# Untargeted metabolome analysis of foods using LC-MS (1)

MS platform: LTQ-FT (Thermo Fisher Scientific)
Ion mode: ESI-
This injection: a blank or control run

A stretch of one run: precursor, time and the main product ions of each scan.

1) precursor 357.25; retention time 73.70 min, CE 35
341.33 9
339.36 100
323.37 9
321.05 8
311.12 6
271.27 7

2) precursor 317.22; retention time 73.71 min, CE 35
299.27 100

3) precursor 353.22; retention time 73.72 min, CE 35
337.32 22
336.35 5
335.29 100
334.60 5
317.12 5
316.08 5
309.14 12
306.75 5
259.25 6
241.29 5

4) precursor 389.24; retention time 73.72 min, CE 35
380.31 7
373.25 11
372.34 25
371.31 100
354.91 6
353.21 10
344.89 32
343.07 19
337.31 6
335.51 6
329.13 8
327.56 5
324.97 7
311.24 5
303.45 9
297.22 5
289.22 17
287.49 8
275.29 11
274.20 6
261.24 20
247.03 16
219.09 7
214.82 7
199.14 8
187.14 8
172.87 5
162.93 9

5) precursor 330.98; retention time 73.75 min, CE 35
315.27 4
314.09 5
313.26 100
312.27 17
303.35 6
287.01 9
284.96 9
272.37 4
268.87 7
180.89 5

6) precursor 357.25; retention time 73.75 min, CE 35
341.24 16
340.32 6
339.28 100
323.36 12
311.02 9
299.27 4
295.30 4

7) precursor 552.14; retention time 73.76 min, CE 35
537.30 13
533.80 4
522.12 7
516.16 100
515.17 5
514.16 42
507.51 9
506.12 23
502.18 7
493.34 18
491.31 5
481.42 7
477.25 9
475.36 4
470.37 6
464.50 8
460.20 5
456.32 89
455.21 15
454.28 9
445.15 6
437.47 8
404.48 8
221.91 44
221.28 6
219.87 23
203.87 18
201.84 17

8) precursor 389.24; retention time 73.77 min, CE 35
373.40 15
371.26 100
355.57 8
353.40 9
345.92 5
345.17 5
342.93 18
331.10 6
329.36 8
327.27 5
317.26 10
311.37 6
303.32 5
301.35 7
293.07 7
289.28 20
275.35 7
273.22 9
261.24 19
247.17 23
233.14 12
221.08 5
213.15 7
205.06 13
191.14 7
185.03 20
173.06 5
171.07 5

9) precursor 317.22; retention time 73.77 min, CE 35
301.29 4
299.23 100

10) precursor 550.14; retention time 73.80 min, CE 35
531.32 6
514.30 46
513.68 7
511.15 5
503.25 7
491.40 4
454.28 100
263.03 4
232.02 6
219.87 77
201.84 22

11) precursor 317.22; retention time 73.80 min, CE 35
299.23 100

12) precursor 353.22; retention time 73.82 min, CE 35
337.26 19
335.27 100
311.42 5
309.23 11
259.24 12
257.23 6
241.15 4

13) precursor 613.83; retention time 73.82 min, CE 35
598.78 46
597.83 11
596.12 50
595.40 20
594.07 31
592.90 38
591.70 16
577.61 100
575.15 15
568.36 9
553.31 32
545.59 22
539.27 10
523.53 13
501.38 9
483.42 12
467.00 38
449.44 11
415.00 43
399.98 21
358.07 12
346.90 24
341.26 46
325.74 10
315.22 23
269.06 16
268.01 32
263.35 25

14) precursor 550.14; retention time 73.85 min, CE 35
531.07 7
521.68 7
514.21 57
506.36 7
505.68 6
496.10 5
462.32 7
454.22 100
447.10 4
414.09 8
363.20 4
219.88 89
201.85 17

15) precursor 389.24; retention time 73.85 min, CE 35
374.78 5
373.32 6
372.16 18
371.23 100
369.00 4
353.35 25
351.19 10
345.55 4
344.84 6
342.88 25
329.27 14
327.42 12
320.97 12
303.32 18
289.25 13
275.28 12
273.47 6
271.23 6
261.25 11
248.16 4
247.27 26
245.30 6
233.29 5
229.11 9
227.12 9
219.18 23
201.04 8
199.00 4

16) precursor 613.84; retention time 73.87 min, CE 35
596.09 43
595.29 50
590.55 24
587.78 36
578.28 35
577.19 34
576.05 25
575.17 31
570.07 100
568.07 59
566.97 92
550.79 26
544.82 58
534.37 85
523.70 36
507.99 29
503.91 31
499.72 23
497.32 41
484.93 38
479.51 21
457.06 23
455.54 27
409.00 20
388.19 26
328.39 21
318.02 24
235.97 30

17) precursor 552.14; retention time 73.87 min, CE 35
537.30 4
536.12 6
534.53 8
533.51 12
521.40 5
516.01 58
514.05 24
508.42 5
506.08 7
479.44 7
460.10 5
456.21 100
454.27 5
221.96 54
219.94 16
203.88 12

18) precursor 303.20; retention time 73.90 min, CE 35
285.21 100

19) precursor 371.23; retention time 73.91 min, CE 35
353.23 100
335.05 10
327.20 5
325.37 4

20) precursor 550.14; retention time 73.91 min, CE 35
533.88 6
516.27 55
515.50 8
514.23 15
508.21 6
505.96 8
499.15 7
482.07 4
456.25 100
455.40 25
410.58 7
404.32 5
264.16 5
222.83 4
221.88 68
219.79 31
203.75 8

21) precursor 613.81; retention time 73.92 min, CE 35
596.30 47
595.25 100
581.61 18
577.85 35
577.19 21
576.51 20
569.89 10
568.75 16
567.97 51
566.93 46
545.28 40
542.99 49
541.58 8
525.42 35
524.10 13
518.10 10
517.37 29
488.71 8
485.57 29
443.33 36
424.27 10
404.31 13
384.38 24
359.27 10
357.27 9
349.34 8
307.26 11
283.04 14

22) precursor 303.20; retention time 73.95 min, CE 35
285.31 100

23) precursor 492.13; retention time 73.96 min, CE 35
456.29 100
455.25 8
454.21 46
345.03 6

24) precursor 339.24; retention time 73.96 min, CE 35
323.24 16
321.25 100
303.99 4
303.24 6
295.23 12
184.08 7
183.05 13

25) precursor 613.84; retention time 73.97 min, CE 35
609.66 28
597.03 21
596.29 100
595.49 99
586.98 24
578.33 32
567.95 39
567.02 95
556.66 20
553.09 26
545.40 24
542.24 30
529.12 28
477.17 29
464.08 28
460.21 17
457.82 40
383.79 16
344.99 13
343.05 16
332.09 23
330.29 23
325.57 24
311.37 13
283.11 29
251.25 13
229.08 15
188.80 19

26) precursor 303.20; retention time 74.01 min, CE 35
285.22 100

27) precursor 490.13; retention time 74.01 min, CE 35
472.13 4
454.16 100

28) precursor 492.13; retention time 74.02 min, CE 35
474.72 6
456.20 100
455.39 22
454.24 46
447.54 5
446.35 11
445.32 13

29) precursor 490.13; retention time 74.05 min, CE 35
472.20 7
455.21 9
454.22 100
452.29 5

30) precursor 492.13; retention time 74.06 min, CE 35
477.28 6
473.84 6
456.30 100
455.43 31
454.29 54
446.64 5
445.21 16
343.20 6

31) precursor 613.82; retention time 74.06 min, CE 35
603.85 16
596.64 23
595.81 40
595.08 86
585.37 88
584.46 37
579.81 17
578.00 51
569.63 63
568.67 24
567.88 100
550.12 28
546.05 15
545.19 60
525.97 24
517.08 21
516.31 36
513.08 14
502.77 46
495.49 49
483.17 67
473.56 14
455.57 18
447.65 50
411.04 25
324.23 45
321.02 14
289.97 15

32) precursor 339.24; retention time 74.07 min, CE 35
323.41 17
321.25 100
303.12 4
296.08 5
295.12 10
275.27 7
183.12 18

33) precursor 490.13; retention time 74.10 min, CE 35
454.15 100

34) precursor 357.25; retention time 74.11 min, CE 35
341.28 17
339.33 100
323.39 6
311.14 4
257.15 5

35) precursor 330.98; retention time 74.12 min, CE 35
315.28 9
314.41 9
313.36 100
312.39 20
295.18 17
286.11 6
270.95 4
269.26 8
263.10 5

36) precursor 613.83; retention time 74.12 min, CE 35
611.42 13
597.82 24
597.11 31
595.49 55
593.22 59
583.30 16
575.36 75
569.30 75
568.01 56
567.10 100
560.37 18
546.03 11
530.29 9
517.52 51
516.37 48
487.25 14
478.76 16
457.52 34
420.50 10
395.84 43
373.36 24
341.37 22
315.99 18
298.96 20
287.98 18
283.33 17
252.53 29
241.48 14

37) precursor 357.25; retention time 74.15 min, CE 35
341.33 23
339.24 100
323.31 13

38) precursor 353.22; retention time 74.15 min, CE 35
337.31 29
336.31 5
335.25 100
309.30 6
259.22 10

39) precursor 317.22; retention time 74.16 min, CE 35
299.22 100

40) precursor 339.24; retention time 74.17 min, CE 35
323.37 15
322.06 7
321.17 100
295.36 9
293.10 5
271.20 5
183.08 15

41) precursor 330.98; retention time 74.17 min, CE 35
314.29 9
313.26 100
312.61 50
295.19 10
287.07 13
285.67 9
283.38 4
269.31 7
268.13 7
235.00 4
201.02 7

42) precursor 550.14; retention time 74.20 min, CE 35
532.38 9
531.50 6
514.15 52
503.97 5
463.04 5
454.29 94
422.38 5
419.57 5
219.87 100
201.89 9

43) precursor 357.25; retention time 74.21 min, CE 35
341.46 14
339.26 100
323.38 9
321.04 5
313.25 7
199.21 4

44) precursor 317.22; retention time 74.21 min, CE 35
299.23 100

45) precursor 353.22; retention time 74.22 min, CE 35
337.19 17
335.23 100
319.24 4
317.27 6
309.14 12
307.26 7
293.35 5
269.18 4
259.30 12
257.22 7
183.02 4

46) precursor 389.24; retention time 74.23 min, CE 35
385.38 4
373.29 9
372.27 17
371.34 100
370.49 12
355.36 12
353.26 19
347.22 8
346.00 5
345.35 28
343.14 24
339.36 7
331.05 9
329.22 9
327.19 5
311.38 18
303.25 8
301.20 5
289.39 17
275.33 30
271.56 4
261.28 9
247.03 13
233.12 26
229.24 8
201.31 4
163.24 6
160.72 4

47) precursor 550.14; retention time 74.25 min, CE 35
532.15 6
514.25 64
512.03 5
506.18 4
503.32 12
492.20 5
454.30 100
453.46 6
219.85 69
201.77 19

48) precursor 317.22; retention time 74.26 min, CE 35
299.32 100

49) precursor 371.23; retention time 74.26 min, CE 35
353.26 100
335.32 4
327.04 6
325.19 10

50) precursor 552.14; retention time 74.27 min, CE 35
542.65 6
536.33 5
534.52 6
533.80 22
523.87 5
522.09 7
516.15 69
515.41 6
514.32 15
508.10 4
507.42 9
506.16 11
505.47 19
489.30 8
484.00 8
471.38 9
456.27 100
455.56 62
454.42 15
348.94 4
322.89 7
221.85 87
220.95 5
219.88 11
203.92 15
168.84 4

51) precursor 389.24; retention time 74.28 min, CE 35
373.23 16
372.12 12
371.17 100
370.05 9
353.19 11
347.10 6
345.24 14
343.02 8
339.46 8
329.46 5
327.01 12
321.14 8
303.38 13
293.03 5
289.14 25
275.18 11
273.18 5
261.23 11
247.25 9
204.99 4
156.99 10
